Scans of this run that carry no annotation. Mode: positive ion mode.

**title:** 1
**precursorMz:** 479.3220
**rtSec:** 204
mz | Abundance
---: | ---:
420.3133 | 18
391.2899 | 11
89.1160 | 241
89.0774 | 17
88.1128 | 1000
88.0771 | 19
59.0631 | 96

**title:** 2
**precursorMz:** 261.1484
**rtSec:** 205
mz | Abundance
---: | ---:
226.1483 | 276
200.0627 | 111
200.0164 | 148
160.0370 | 166
159.0340 | 231
158.9913 | 198
141.0012 | 187
140.0015 | 171
99.9768 | 170
98.9762 | 1000

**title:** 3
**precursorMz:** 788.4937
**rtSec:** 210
mz | Abundance
---: | ---:
788.4904 | 1000
728.3697 | 6
603.5338 | 222
398.2891 | 9
184.0742 | 51
59.0640 | 20

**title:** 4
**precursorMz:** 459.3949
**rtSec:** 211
mz | Abundance
---: | ---:
442.3542 | 147
442.3258 | 473
424.2977 | 192
399.3304 | 93
399.3149 | 31
301.1385 | 1000
153.0157 | 96
88.1143 | 58
69.0443 | 148
59.0639 | 573

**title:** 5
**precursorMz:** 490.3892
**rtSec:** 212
mz | Abundance
---: | ---:
490.3850 | 1000
473.2771 | 107
455.3307 | 78
386.8739 | 48
318.1110 | 66
102.1226 | 6
100.1120 | 553
88.1170 | 58
83.0919 | 6
83.0829 | 6

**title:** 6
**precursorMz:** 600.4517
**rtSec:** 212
mz | Abundance
---: | ---:
600.4567 | 1000
583.4664 | 18
583.3918 | 52
541.3246 | 238
518.2170 | 23
415.2531 | 111
210.1202 | 35
177.0907 | 71
146.9798 | 21
104.1064 | 21

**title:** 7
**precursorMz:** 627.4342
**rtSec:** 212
mz | Abundance
---: | ---:
627.4326 | 1000
567.1690 | 10
523.2783 | 14
413.2596 | 19
349.0690 | 23
341.2939 | 22
301.1534 | 11
301.1364 | 43
237.1137 | 35
59.0633 | 45

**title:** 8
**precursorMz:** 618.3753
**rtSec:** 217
mz | Abundance
---: | ---:
618.3693 | 1000
583.3803 | 26
577.2120 | 23
558.1113 | 15
469.3586 | 19
455.3125 | 14
441.3211 | 13
441.2934 | 16
263.1308 | 14
88.1126 | 153

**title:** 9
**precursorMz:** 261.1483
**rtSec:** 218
mz | Abundance
---: | ---:
261.1501 | 165
201.0625 | 157
201.0230 | 114
159.9998 | 256
159.0357 | 117
158.9949 | 246
141.0076 | 121
140.0007 | 334
99.9785 | 234
98.9747 | 1000

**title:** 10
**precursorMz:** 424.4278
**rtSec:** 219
mz | Abundance
---: | ---:
424.4237 | 1000
407.3312 | 52
381.3854 | 253
367.3668 | 57
338.3413 | 89
336.3279 | 52
323.2264 | 102
239.1490 | 59
133.0877 | 22
70.0675 | 73

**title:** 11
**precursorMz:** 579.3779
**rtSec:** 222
mz | Abundance
---: | ---:
579.3710 | 54
561.4131 | 14
301.1406 | 1000
301.0729 | 17
184.0741 | 18

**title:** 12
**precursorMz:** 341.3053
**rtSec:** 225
mz | Abundance
---: | ---:
341.3051 | 1000
324.2664 | 195
323.3344 | 195
296.9544 | 140
220.9918 | 121
165.0666 | 273
152.0586 | 184
95.0856 | 106
86.0650 | 151
77.0437 | 95

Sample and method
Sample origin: Mus musculus
Study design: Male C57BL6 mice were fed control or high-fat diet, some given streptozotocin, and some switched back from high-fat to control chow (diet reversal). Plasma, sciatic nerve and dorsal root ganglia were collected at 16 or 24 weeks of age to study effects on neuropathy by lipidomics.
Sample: material: sciatic nerve; treatment: high-fat diet plus streptozotocin; strain: C57BL/6; time: 16 weeks of age
Dataset: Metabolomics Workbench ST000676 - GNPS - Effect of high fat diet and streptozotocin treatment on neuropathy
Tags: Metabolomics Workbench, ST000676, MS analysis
